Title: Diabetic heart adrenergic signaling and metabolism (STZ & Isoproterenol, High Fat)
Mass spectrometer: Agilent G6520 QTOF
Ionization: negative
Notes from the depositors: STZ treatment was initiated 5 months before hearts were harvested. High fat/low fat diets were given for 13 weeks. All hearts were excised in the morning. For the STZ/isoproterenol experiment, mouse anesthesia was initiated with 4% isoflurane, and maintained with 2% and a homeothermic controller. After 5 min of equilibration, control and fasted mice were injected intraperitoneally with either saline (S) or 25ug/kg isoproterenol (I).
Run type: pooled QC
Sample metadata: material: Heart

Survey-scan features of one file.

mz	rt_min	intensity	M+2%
865.547	27.95	1.6e3	-
433.273	27.95	1.3e3	-
380.960	27.95	1.2e3	-
233.913	27.96	1.1e3	-
259.909	27.98	1.0e3	-
798.505	28.05	1.2e3	-
288.897	28.05	8.7e2	-
808.532	28.06	1.2e3	-
721.472	28.06	9.9e2	-
773.126	28.08	2.1e3	-
775.124	28.08	1.5e3	-
577.115	28.08	1.3e3	66
393.226	28.11	2.3e3	-
485.231	28.11	1.6e3	-
257.912	28.11	1.1e3	-
972.475	28.13	2.8e3	15
325.170	28.13	1.1e3	-
289.045	28.13	1.0e3	-
732.506	28.13	9.8e2	-
194.898	28.15	3.7e3	-
774.127	28.15	1.5e3	-
116.066	28.15	1.2e3	-
862.520	28.15	1.1e3	-
575.098	28.15	8.7e2	-
893.578	28.16	3.2e3	-
971.472	28.18	4.8e3	-
559.451	28.18	2.4e3	-
807.469	28.18	1.6e3	-
332.255	28.18	1.5e3	-
1159.955	28.18	8.6e2	-
864.544	28.20	2.8e3	-
897.556	28.20	1.4e3	-
391.271	28.23	3.0e3	-
589.148	28.23	1.8e3	-
723.475	28.23	9.7e2	-
779.461	28.25	1.3e3	-
679.134	28.25	1.0e3	-
211.068	28.26	1.1e3	-
590.151	28.28	8.7e2	-
809.552	28.28	8.6e2	-
674.458	28.30	1.0e3	-
591.149	28.30	1.0e3	-
392.273	28.30	9.1e2	-
681.133	28.31	1.2e3	-
445.211	28.31	8.8e2	-
194.899	28.33	2.4e3	-
247.033	28.35	1.1e3	-
198.944	28.36	1.6e3	-
858.496	28.36	1.0e3	-
248.961	28.41	1.2e3	-
823.526	28.41	9.3e2	-
138.932	28.41	8.9e2	-
925.479	28.43	2.2e3	-
779.464	28.45	1.2e3	-
461.732	28.46	1.7e3	-
732.498	28.46	1.0e3	-
832.501	28.48	3.8e3	-
367.228	28.50	2.8e3	38
834.510	28.50	1.3e3	-
759.538	28.50	1.0e3	-
259.907	28.50	8.8e2	-
991.916	28.54	8.5e2	-
461.234	28.56	3.1e3	-
721.470	28.56	9.4e2	-
797.508	28.58	2.6e3	28
769.482	28.58	1.2e3	-
325.017	28.58	1.0e3	-
443.225	28.58	9.1e2	-
874.518	28.58	8.8e2	-
275.094	28.58	8.7e2	-
791.497	28.59	1.6e3	-
257.913	28.59	1.2e3	-
751.495	28.61	9.6e2	-
445.211	28.61	8.8e2	-
465.109	28.63	1.2e3	-
740.486	28.64	9.4e2	-
623.326	28.68	2.2e3	-
897.541	28.69	2.0e3	-
257.909	28.69	1.1e3	-
519.090	28.71	2.1e3	-
208.923	28.71	1.1e3	-
698.149	28.73	1.3e3	-
949.485	28.73	1.1e3	-
755.458	28.73	8.6e2	-
732.499	28.74	1.1e3	-
285.084	28.74	9.0e2	-
819.562	28.76	2.4e3	-
695.149	28.78	4.5e3	-
697.149	28.78	3.0e3	-
659.174	28.78	2.3e3	-
465.103	28.79	1.2e3	-
256.221	28.79	1.0e3	-
289.047	28.79	9.5e2	-
758.538	28.81	2.4e3	-
259.909	28.81	1.0e3	-
896.568	28.83	3.3e3	-
660.175	28.83	1.5e3	-
696.151	28.84	2.8e3	-
866.544	28.86	1.0e3	-
728.498	28.86	9.6e2	-
792.541	28.88	2.1e3	-
289.043	28.88	1.0e3	-
847.522	28.89	4.3e3	-
768.500	28.89	1.6e3	-
898.537	28.89	1.1e3	-
907.231	28.89	8.5e2	-
830.469	28.91	9.2e2	-
194.923	28.91	9.0e2	-
751.498	28.91	8.6e2	-
818.560	28.93	4.6e3	-
798.511	28.93	1.1e3	-
866.547	28.94	1.1e3	-
709.201	28.96	1.9e3	-
782.474	28.96	1.1e3	-
279.220	28.98	1.7e3	-
745.459	28.99	9.3e2	-
461.246	28.99	9.2e2	-
759.536	29.01	1.3e3	-
673.227	29.01	8.8e2	-
791.487	29.03	2.3e3	-
796.520	29.04	2.7e3	-
711.200	29.04	1.2e3	-
275.093	29.06	8.8e2	-
823.537	29.06	8.7e2	-
751.489	29.06	8.5e2	-
465.104	29.08	1.5e3	-
805.470	29.09	1.0e3	-
971.472	29.09	8.8e2	-
233.032	29.09	8.7e2	-
808.523	29.11	2.5e3	-
816.501	29.11	8.5e2	-
872.543	29.13	3.6e3	-
769.495	29.13	1.1e3	-
673.455	29.16	2.4e3	-
256.223	29.16	8.5e2	-
695.436	29.17	9.1e2	-
603.943	29.17	8.8e2	-
561.465	29.21	1.1e3	-
755.461	29.21	1.1e3	-
795.526	29.24	3.9e3	-
784.499	29.24	1.2e3	-
732.496	29.26	1.4e3	-
804.443	29.26	8.8e2	-
674.459	29.27	1.1e3	-
793.545	29.29	1.2e3	-
786.484	29.29	8.7e2	-
389.292	29.31	1.5e3	-
128.027	29.31	9.3e2	-
823.532	29.31	9.2e2	-
808.526	29.32	2.4e3	-
926.495	29.32	1.1e3	-
798.509	29.32	9.1e2	-
248.961	29.34	1.1e3	-
265.136	29.34	9.2e2	-
785.487	29.34	8.5e2	-
841.548	29.36	9.8e2	-
805.463	29.36	9.7e2	-
832.521	29.37	1.4e3	-
380.958	29.37	9.5e2	-
257.912	29.39	1.2e3	-
465.109	29.39	1.1e3	-
931.499	29.39	1.0e3	-
781.473	29.39	8.7e2	-
462.239	29.42	1.3e3	-
233.033	29.42	9.0e2	-
925.488	29.44	1.6e3	-
289.044	29.44	9.5e2	-
833.504	29.44	9.1e2	-
461.236	29.46	1.9e3	-
809.515	29.46	1.6e3	-
725.484	29.49	1.0e3	-
804.451	29.49	8.9e2	-
732.493	29.51	1.1e3	-
831.465	29.51	8.7e2	-
329.273	29.52	2.7e3	-
465.110	29.52	1.2e3	-
923.474	29.54	2.6e3	-
211.068	29.56	1.4e3	-
873.540	29.56	1.1e3	-
461.736	29.56	9.5e2	-
810.505	29.57	1.4e3	-
621.286	29.57	9.1e2	-
146.020	29.57	9.0e2	-
968.498	29.57	8.9e2	-
924.480	29.59	1.4e3	-
330.275	29.62	1.0e3	-
465.105	29.67	1.3e3	-
829.255	29.71	4.4e3	-
832.256	29.71	1.8e3	-
946.478	29.76	1.0e3	-
701.476	29.77	1.1e3	-
945.476	29.84	2.1e3	-
938.966	29.84	1.0e3	-
732.493	29.84	9.9e2	-
908.505	29.85	2.5e3	-
830.258	29.87	3.1e3	-
944.480	29.87	2.2e3	-
461.238	29.87	1.0e3	-
833.256	29.87	8.9e2	-
831.255	29.89	3.3e3	-
